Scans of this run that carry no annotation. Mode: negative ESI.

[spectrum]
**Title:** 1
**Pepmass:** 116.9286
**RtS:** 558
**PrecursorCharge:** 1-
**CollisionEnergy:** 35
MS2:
x=73.0292 y=8
x=99.9254 y=100
x=116.9281 y=30

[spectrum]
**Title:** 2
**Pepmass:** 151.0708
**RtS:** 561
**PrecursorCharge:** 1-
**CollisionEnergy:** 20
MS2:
x=86.0512 y=4
x=88.0668 y=100
x=106.0773 y=74
x=151.0705 y=16

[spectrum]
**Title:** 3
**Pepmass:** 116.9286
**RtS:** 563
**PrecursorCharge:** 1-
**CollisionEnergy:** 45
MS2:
x=99.9254 y=100
x=116.9281 y=7

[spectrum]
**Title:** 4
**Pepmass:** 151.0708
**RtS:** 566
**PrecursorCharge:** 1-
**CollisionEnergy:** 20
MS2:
x=86.0510 y=4
x=88.0667 y=100
x=106.0772 y=80
x=151.0704 y=16

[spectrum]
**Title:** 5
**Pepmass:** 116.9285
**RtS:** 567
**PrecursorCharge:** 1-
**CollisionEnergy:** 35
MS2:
x=73.0292 y=7
x=99.9255 y=100
x=116.9282 y=32

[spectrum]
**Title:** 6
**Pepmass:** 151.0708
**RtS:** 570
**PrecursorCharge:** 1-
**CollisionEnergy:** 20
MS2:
x=86.0511 y=5
x=88.0667 y=100
x=106.0772 y=90
x=151.0703 y=18

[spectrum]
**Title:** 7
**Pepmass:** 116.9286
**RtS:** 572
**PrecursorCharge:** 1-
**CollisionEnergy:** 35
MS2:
x=73.0292 y=6
x=99.9254 y=100
x=116.9281 y=27

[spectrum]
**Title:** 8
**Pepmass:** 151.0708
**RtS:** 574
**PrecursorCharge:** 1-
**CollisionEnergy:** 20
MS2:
x=86.0511 y=3
x=88.0667 y=100
x=106.0772 y=71
x=151.0704 y=16

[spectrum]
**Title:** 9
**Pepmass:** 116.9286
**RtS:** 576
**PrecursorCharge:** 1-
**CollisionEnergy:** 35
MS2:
x=73.0292 y=6
x=99.9254 y=100
x=116.9281 y=30

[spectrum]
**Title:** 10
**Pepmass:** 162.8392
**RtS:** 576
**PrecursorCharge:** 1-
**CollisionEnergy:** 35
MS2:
x=44.9978 y=72
x=92.9954 y=100
x=103.0814 y=23
x=114.9160 y=27
x=118.9182 y=31
x=118.9920 y=88
x=129.9624 y=26

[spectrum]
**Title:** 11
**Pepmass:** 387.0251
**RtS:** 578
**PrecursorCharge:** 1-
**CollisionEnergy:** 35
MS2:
x=68.0513 y=80
x=136.8939 y=100
x=148.1910 y=82
x=252.2965 y=93
x=366.8178 y=93

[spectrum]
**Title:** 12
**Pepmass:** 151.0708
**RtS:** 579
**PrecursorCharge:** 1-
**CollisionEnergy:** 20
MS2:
x=86.0510 y=4
x=88.0667 y=100
x=106.0772 y=76
x=151.0703 y=16

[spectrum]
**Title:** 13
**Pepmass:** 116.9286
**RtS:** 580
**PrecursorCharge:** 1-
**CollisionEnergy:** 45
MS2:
x=99.9254 y=100
x=116.9282 y=6

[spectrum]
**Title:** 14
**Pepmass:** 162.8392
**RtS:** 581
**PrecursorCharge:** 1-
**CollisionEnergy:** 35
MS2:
x=44.9979 y=63
x=45.9498 y=23
x=63.0919 y=21
x=66.9075 y=24
x=66.9986 y=26
x=70.9647 y=23
x=91.0187 y=25
x=92.9955 y=100
x=94.9935 y=24
x=101.0082 y=21
x=118.9923 y=52
x=162.8387 y=30

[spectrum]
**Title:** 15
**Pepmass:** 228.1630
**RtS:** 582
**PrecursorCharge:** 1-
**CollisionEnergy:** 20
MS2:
x=93.9089 y=39
x=101.0433 y=6
x=102.0496 y=7
x=112.9855 y=12
x=124.1216 y=54
x=125.1278 y=100
x=126.1342 y=32
x=137.8986 y=71
x=159.9786 y=6
x=164.1497 y=6
x=165.1558 y=13
x=208.1402 y=6
x=209.1454 y=11
x=210.1521 y=8

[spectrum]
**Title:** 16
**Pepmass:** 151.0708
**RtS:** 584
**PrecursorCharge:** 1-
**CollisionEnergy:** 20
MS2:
x=86.0509 y=4
x=88.0667 y=100
x=106.0772 y=75
x=151.0703 y=17

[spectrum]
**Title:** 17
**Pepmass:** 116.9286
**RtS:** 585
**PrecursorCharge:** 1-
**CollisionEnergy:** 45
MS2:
x=99.9254 y=100
x=116.9281 y=6

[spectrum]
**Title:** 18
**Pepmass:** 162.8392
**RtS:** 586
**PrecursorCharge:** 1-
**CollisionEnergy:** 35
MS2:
x=44.9978 y=41
x=45.9544 y=14
x=45.9773 y=15
x=63.9632 y=13
x=66.9988 y=17
x=89.9878 y=13
x=92.9954 y=100
x=118.9922 y=62
x=119.0500 y=20
x=143.0575 y=16

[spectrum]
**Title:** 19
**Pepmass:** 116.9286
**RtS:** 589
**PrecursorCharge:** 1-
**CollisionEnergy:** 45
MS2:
x=99.9255 y=100
x=116.9281 y=6

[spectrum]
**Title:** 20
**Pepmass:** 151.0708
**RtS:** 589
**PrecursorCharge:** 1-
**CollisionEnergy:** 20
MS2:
x=86.0510 y=4
x=88.0667 y=100
x=106.0772 y=75
x=151.0704 y=16

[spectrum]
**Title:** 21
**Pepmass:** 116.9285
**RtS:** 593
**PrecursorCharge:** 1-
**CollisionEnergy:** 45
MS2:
x=99.9254 y=100
x=116.9282 y=6

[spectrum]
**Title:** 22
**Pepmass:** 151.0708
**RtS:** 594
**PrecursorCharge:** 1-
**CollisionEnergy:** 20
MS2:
x=86.0510 y=4
x=88.0667 y=100
x=106.0772 y=71
x=151.0703 y=17

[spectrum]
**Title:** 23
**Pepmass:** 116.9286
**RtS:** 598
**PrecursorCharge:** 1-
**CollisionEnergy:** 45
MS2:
x=99.9255 y=100
x=116.9281 y=6

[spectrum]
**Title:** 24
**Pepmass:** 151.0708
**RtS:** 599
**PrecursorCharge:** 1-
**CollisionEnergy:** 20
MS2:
x=86.0510 y=5
x=88.0667 y=100
x=106.0772 y=76
x=151.0704 y=15

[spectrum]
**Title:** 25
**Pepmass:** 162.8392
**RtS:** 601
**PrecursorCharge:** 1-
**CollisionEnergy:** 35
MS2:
x=44.9979 y=52
x=51.0237 y=16
x=54.0185 y=11
x=66.9988 y=12
x=92.9954 y=100
x=94.9935 y=17
x=118.9922 y=34
x=138.8431 y=13
x=152.1116 y=13

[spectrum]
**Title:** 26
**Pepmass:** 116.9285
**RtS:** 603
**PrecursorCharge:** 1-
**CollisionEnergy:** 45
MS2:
x=99.9254 y=100
x=116.9281 y=6

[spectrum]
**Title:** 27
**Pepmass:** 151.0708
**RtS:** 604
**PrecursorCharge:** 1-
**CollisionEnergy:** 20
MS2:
x=88.0667 y=100
x=106.0772 y=81
x=151.0704 y=17

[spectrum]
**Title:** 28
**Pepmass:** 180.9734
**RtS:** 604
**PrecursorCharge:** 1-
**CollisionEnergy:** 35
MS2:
x=44.9979 y=100
x=49.0036 y=16
x=68.9954 y=7
x=90.9041 y=4
x=92.9197 y=34
x=92.9935 y=81
x=93.0343 y=3
x=136.9833 y=14

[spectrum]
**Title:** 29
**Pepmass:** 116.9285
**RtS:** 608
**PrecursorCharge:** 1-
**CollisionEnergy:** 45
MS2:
x=99.9254 y=100
x=116.9282 y=6

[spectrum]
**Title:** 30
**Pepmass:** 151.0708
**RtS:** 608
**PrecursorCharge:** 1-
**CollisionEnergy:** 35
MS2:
x=48.0689 y=3
x=73.9278 y=4
x=86.0511 y=46
x=88.0667 y=100
x=106.0772 y=55
x=107.9930 y=3
x=108.0216 y=5
x=138.1187 y=3

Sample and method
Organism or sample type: Homo sapiens
MS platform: Thermo Orbitrap Fusion Lumos Tribrid
Preparation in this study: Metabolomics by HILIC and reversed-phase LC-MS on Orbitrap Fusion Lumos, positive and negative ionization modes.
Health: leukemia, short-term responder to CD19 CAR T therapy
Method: reversed-phase negative mode
Treatment: untreated control
Material: CAR-T cells
Sample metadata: outcome: Short term responders
Data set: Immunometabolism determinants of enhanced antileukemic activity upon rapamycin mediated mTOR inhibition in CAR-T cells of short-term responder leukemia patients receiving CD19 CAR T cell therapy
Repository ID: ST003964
